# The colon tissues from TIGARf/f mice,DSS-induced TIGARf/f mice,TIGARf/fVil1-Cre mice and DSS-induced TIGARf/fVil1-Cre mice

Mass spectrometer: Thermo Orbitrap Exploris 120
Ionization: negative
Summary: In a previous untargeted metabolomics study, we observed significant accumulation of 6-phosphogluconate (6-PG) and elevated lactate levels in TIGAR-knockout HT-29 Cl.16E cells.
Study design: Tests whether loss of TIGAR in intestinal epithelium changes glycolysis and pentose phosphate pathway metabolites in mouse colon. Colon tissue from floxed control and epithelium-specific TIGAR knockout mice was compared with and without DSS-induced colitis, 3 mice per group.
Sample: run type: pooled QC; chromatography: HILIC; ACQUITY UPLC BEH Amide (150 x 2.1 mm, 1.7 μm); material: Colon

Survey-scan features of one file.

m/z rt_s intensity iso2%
115.040 212 3.3e5 -
141.017 215 2.4e6 -
134.865 217 6.3e5 -
132.868 217 6.2e5 -
93.021 217 5.6e5 -
141.017 221 2.4e6 -
122.976 224 4.7e6 5
94.981 224 4.7e5 4
134.895 224 3.4e5 -
112.052 224 1.1e6 -
134.047 224 5.6e5 -
93.021 224 5.5e5 -
85.004 225 1.2e6 -
87.009 228 1.4e6 -
85.004 228 1.3e6 -
135.031 228 8.8e6 -
146.966 229 2.0e6 1
93.021 229 6.8e5 -
141.017 230 2.7e6 -
85.004 234 1.1e6 -
93.021 234 5.6e5 -
131.071 234 5.1e5 1
85.004 235 1.0e6 -
93.021 235 5.5e5 -
141.017 237 2.7e6 -
141.017 241 2.9e6 -
85.004 241 1.0e6 -
141.017 244 3.0e6 -
132.868 244 5.0e5 -
93.021 247 5.2e5 -
132.868 247 5.3e5 -
85.004 247 1.1e6 -
117.056 247 4.5e5 -
141.017 250 3.2e6 -
93.021 250 5.2e5 -
87.009 252 5.6e5 -
85.004 253 1.2e6 -
157.037 253 7.5e5 -
93.021 254 5.2e5 -
85.004 261 1.2e6 -
93.021 261 5.2e5 -
134.895 261 4.1e5 -
141.017 262 3.6e6 -
93.021 264 5.2e5 -
141.017 265 3.8e6 -
93.021 267 5.4e5 -
141.017 267 3.8e6 -
134.865 267 8.3e5 -
132.868 267 7.9e5 -
85.004 268 1.0e6 -
134.865 269 1.4e6 -
132.868 269 1.1e6 -
141.017 270 3.9e6 -
93.021 270 6.3e5 -
136.892 271 1.6e6 -
134.895 272 1.0e7 -
135.895 272 1.2e6 30
93.021 272 8.4e5 -
153.869 272 8.1e5 57
132.900 272 5.2e5 -
146.966 272 3.5e5 -
152.002 272 1.3e7 4
139.985 272 1.5e6 -
96.020 272 3.2e5 -
155.911 273 2.0e6 -
92.928 273 1.8e6 -
120.032 273 1.6e6 -
157.908 273 1.3e6 -
94.925 273 1.3e6 -
132.886 273 3.5e5 22
144.870 274 7.4e5 -
146.867 274 7.1e5 -
132.868 274 1.9e6 -
128.892 274 1.0e6 109
137.987 275 6.9e5 4
134.865 276 3.4e6 -
132.868 276 3.1e6 -
136.863 276 1.1e6 -
112.923 276 2.8e6 48
156.912 276 2.0e6 46
155.911 276 1.9e6 -
139.897 276 1.3e6 65
134.895 277 8.8e6 -
85.004 277 1.4e6 -
132.900 277 4.4e5 -
89.024 277 4.3e5 -
137.892 277 3.3e5 -
112.986 277 1.7e6 1
153.869 277 7.3e5 -
155.866 277 4.4e5 -
141.017 280 4.3e6 -
85.004 280 1.3e6 -
89.024 283 3.8e5 -
87.009 283 3.7e5 -
85.004 284 1.4e6 -
93.021 284 6.1e5 -
134.895 286 3.8e5 -
89.024 288 3.7e5 -
85.004 290 1.1e6 -
141.017 293 5.1e6 -
93.021 293 5.7e5 -
89.024 293 3.7e5 -
112.923 294 3.5e5 -
85.004 296 1.2e6 -
141.017 297 5.3e6 -
93.021 297 6.7e5 -
103.040 298 7.0e6 1
104.043 298 3.3e5 -
89.024 298 3.8e5 -
141.017 299 5.3e6 -
146.966 299 2.6e6 1
112.986 300 1.2e6 -
87.009 301 7.6e5 -
89.024 302 1.5e8 1
90.028 302 5.0e6 3
120.032 302 2.3e6 2
93.021 302 1.4e6 -
71.014 302 7.3e5 -
96.020 302 4.3e5 -
96.020 303 4.9e5 -
73.030 303 4.3e5 -
135.042 303 3.3e5 -
80.002 303 3.3e5 -
84.991 303 3.2e5 -
120.032 303 2.1e6 2
93.021 303 1.3e6 -
85.004 305 1.4e6 -
98.025 307 9.9e6 -
141.017 307 5.9e6 -
93.021 307 8.0e5 -
93.021 308 7.6e5 -
130.087 310 6.9e5 1
141.017 311 6.5e6 -
85.004 311 1.4e6 -
134.895 311 7.3e5 -
85.004 314 1.5e6 -
89.024 314 3.3e6 -
93.021 315 6.7e5 -
141.017 316 6.4e6 -
132.868 316 3.4e5 -
89.024 316 4.4e6 -
112.986 317 1.4e6 -
88.040 317 3.1e5 -
111.020 317 6.2e5 -
130.051 317 3.6e5 -
132.868 317 3.5e5 -
87.009 318 8.3e5 1
93.021 318 6.9e5 -
130.087 319 5.2e5 -
141.017 320 6.4e6 -
85.004 322 1.5e6 -
101.024 324 6.4e5 -
93.021 326 6.7e5 -
103.040 326 3.8e5 -
134.047 327 1.7e6 -
101.024 327 3.9e6 1
85.004 328 1.5e6 -
112.986 329 1.2e6 -
89.024 330 1.9e6 -
126.020 330 4.0e5 -
85.004 333 1.4e6 -
89.024 333 1.4e6 -
119.017 334 6.3e5 -
85.004 336 5.4e5 -
156.991 337 2.2e7 5
93.021 337 7.4e5 -
141.017 338 7.0e6 -
89.024 341 1.3e6 -
87.009 341 1.2e6 1
119.017 341 1.1e6 -
101.024 341 6.3e5 4
116.072 342 1.3e6 -
85.004 342 7.9e5 -
102.020 342 6.7e5 -
85.029 342 3.6e5 1
113.024 342 3.5e5 -
134.047 342 1.9e6 -
93.021 342 6.8e5 -
71.014 342 5.6e5 1
141.017 344 9.7e6 -
146.966 345 1.1e6 -
71.014 345 3.2e5 -
112.986 345 8.4e5 -
126.020 346 6.9e5 -
144.030 346 3.5e5 -
146.046 346 3.7e5 20
124.007 347 2.3e8 5
79.957 347 6.1e6 -
125.011 347 5.1e6 4
125.007 347 1.5e6 -
125.004 347 6.9e5 -
134.895 347 4.8e5 31
114.056 347 4.8e5 -
122.976 347 4.1e5 -
119.976 347 4.0e6 4
146.046 347 1.5e6 5
116.035 347 4.8e5 -
120.032 348 2.4e6 -
93.021 348 1.4e6 -
114.056 348 1.2e6 -
96.020 348 5.4e5 -
128.035 350 4.3e6 1
93.021 351 8.5e5 -
134.047 351 1.9e6 -
89.024 353 8.3e5 -
87.009 354 4.1e5 -
141.017 356 1.2e7 -
89.024 357 6.8e5 -
85.004 358 1.0e6 -
87.009 359 3.3e5 -
146.966 359 4.4e6 1
85.004 361 8.9e5 -
96.020 361 4.1e5 -
143.021 362 6.3e5 -
124.002 362 5.7e5 -
141.017 363 9.7e7 1
93.021 363 1.3e6 -
124.002 363 7.4e5 -
127.001 364 9.6e5 -
96.020 364 4.5e5 -
120.032 365 2.0e6 -
80.002 365 3.1e5 -
124.002 366 3.6e5 -
143.991 367 4.6e5 -
119.017 368 1.2e6 -
120.032 368 1.3e6 -
93.021 368 8.2e5 -
85.004 369 9.4e5 -
134.047 369 1.5e6 -
89.024 369 5.2e5 -
85.004 370 1.1e6 -
89.024 373 5.0e5 -
85.004 373 8.9e5 -
146.966 374 5.5e6 -
93.021 376 6.1e5 -
85.004 379 7.9e5 -
141.017 380 8.0e6 -
88.040 383 7.5e6 -
93.021 383 5.7e5 -
105.019 385 3.9e5 10
130.062 385 4.3e6 1
85.030 385 3.6e6 -
89.044 385 1.6e6 -
93.021 385 9.7e5 -
89.024 385 8.5e5 -
75.009 385 3.1e5 -
88.040 386 4.9e7 -
129.019 386 3.8e6 1
120.032 386 1.6e6 2
112.052 386 7.0e5 -
105.019 386 4.2e5 10
96.020 386 3.5e5 21
85.030 386 6.2e6 -
141.017 388 5.6e6 -
141.017 390 5.8e6 -
89.024 390 4.7e5 -
85.004 391 7.9e5 -
85.004 392 7.8e5 -
141.017 392 5.7e6 -
74.025 393 4.2e5 -
93.021 393 5.2e5 -
118.051 395 8.6e5 1
141.017 395 5.3e6 -
89.024 396 4.5e5 -
74.025 401 2.1e6 -
93.021 401 5.4e5 -
146.966 402 5.5e6 -
74.025 402 3.5e6 -
74.025 404 3.1e6 -
85.004 404 7.4e5 -
89.024 407 4.3e5 -
89.024 408 4.3e5 -
74.025 409 1.1e6 -
141.017 409 4.5e6 -
109.041 411 4.6e5 -
105.019 411 3.2e5 -
145.062 412 2.6e7 1
127.051 412 5.1e6 1
128.035 412 1.4e6 1
89.024 412 5.8e5 -
73.030 412 3.5e5 -
93.021 412 9.1e5 -
96.020 412 3.2e5 -
73.030 415 8.0e6 1
117.019 416 3.0e7 1
101.024 416 1.3e6 1
145.014 416 8.5e5 -
73.030 416 1.2e7 -
99.009 416 2.0e6 -
93.021 416 9.7e5 -
96.020 416 3.3e5 -
104.035 419 1.4e6 -
118.023 419 6.6e5 -
73.030 420 6.1e6 -
99.009 420 1.2e6 -
141.017 422 4.1e6 -
85.004 425 7.3e5 -
89.024 425 4.2e5 -
115.004 426 1.5e6 1
71.014 426 2.2e6 1
131.035 426 4.2e5 -
71.014 427 1.8e6 1
141.017 428 4.1e6 -
146.966 429 4.0e6 -
93.021 431 5.0e5 -
93.021 433 4.8e5 -
85.004 435 6.9e5 -
93.021 436 4.9e5 -
85.029 438 1.1e6 -
103.059 439 5.4e5 -
129.019 439 5.1e5 5
89.024 439 4.4e5 -
78.959 439 4.1e5 -
135.030 439 3.9e5 -
146.046 440 1.0e8 1
128.035 440 2.1e7 1
102.056 440 1.2e7 -
120.032 440 2.2e6 2
93.021 440 1.3e6 4
129.039 440 1.2e6 -
98.025 440 1.0e6 -
96.020 440 4.6e5 -
147.043 440 4.4e5 -
135.042 440 3.2e5 -
103.059 440 4.2e5 -
141.017 442 3.4e6 -
134.895 442 5.5e5 -
89.024 442 4.0e5 -
134.895 443 3.6e5 -
85.004 444 8.0e5 -
146.966 446 4.0e6 -
141.017 446 3.8e6 -
141.017 448 3.6e6 -
132.030 449 4.7e6 -
93.021 449 5.5e5 -
115.004 449 4.3e5 -
93.021 450 5.7e5 -
132.030 450 5.4e6 1
141.017 450 3.4e6 -
88.040 450 1.0e6 -
115.004 450 4.8e5 -
134.895 451 3.8e5 -
89.024 451 3.7e5 -
101.024 451 3.2e5 -
141.017 452 3.5e6 -
89.024 454 3.7e5 -
85.004 455 6.8e5 -
141.017 457 3.5e6 -
93.021 457 5.5e5 -
89.024 458 3.6e5 -
133.014 460 4.8e5 -
85.004 462 6.8e5 -
115.004 465 4.0e5 -
89.024 467 3.8e5 -
133.014 467 1.9e6 -
115.004 467 7.0e5 -
101.024 467 5.4e5 -
134.895 467 5.3e5 -
85.004 468 7.6e5 -
93.021 468 5.1e5 -
141.017 471 3.4e6 -
134.895 473 6.1e5 -
116.929 473 3.7e5 -
132.030 475 7.3e5 -
96.960 475 1.3e7 5
133.014 475 3.1e6 -
101.024 475 1.1e6 -
115.004 475 1.0e6 1
134.895 475 8.0e5 -
89.024 475 3.8e5 -
78.959 475 3.3e5 -
93.021 476 6.5e5 -
116.929 476 4.6e5 -
141.017 476 3.3e6 -
146.966 478 3.5e6 1
89.024 478 3.4e5 -
133.014 480 1.0e6 -
115.004 480 4.0e5 -
133.014 483 3.3e6 1
115.004 483 1.0e6 1
93.021 483 5.0e5 -
132.030 483 4.4e5 -
96.970 483 4.1e5 -
89.024 483 3.8e5 -
78.959 484 2.1e6 1
101.024 484 1.1e6 -
78.959 485 1.6e6 -
93.021 485 4.9e5 -
134.895 487 3.8e5 -
141.017 489 3.1e6 -
141.017 490 3.1e6 -
85.004 491 5.9e5 -
78.959 492 5.2e5 -
93.021 492 4.8e5 -
78.959 493 4.2e5 -
89.024 494 3.3e5 -
141.017 494 3.2e6 -
133.014 496 6.9e5 -
89.024 496 3.2e5 -
141.017 499 3.1e6 -
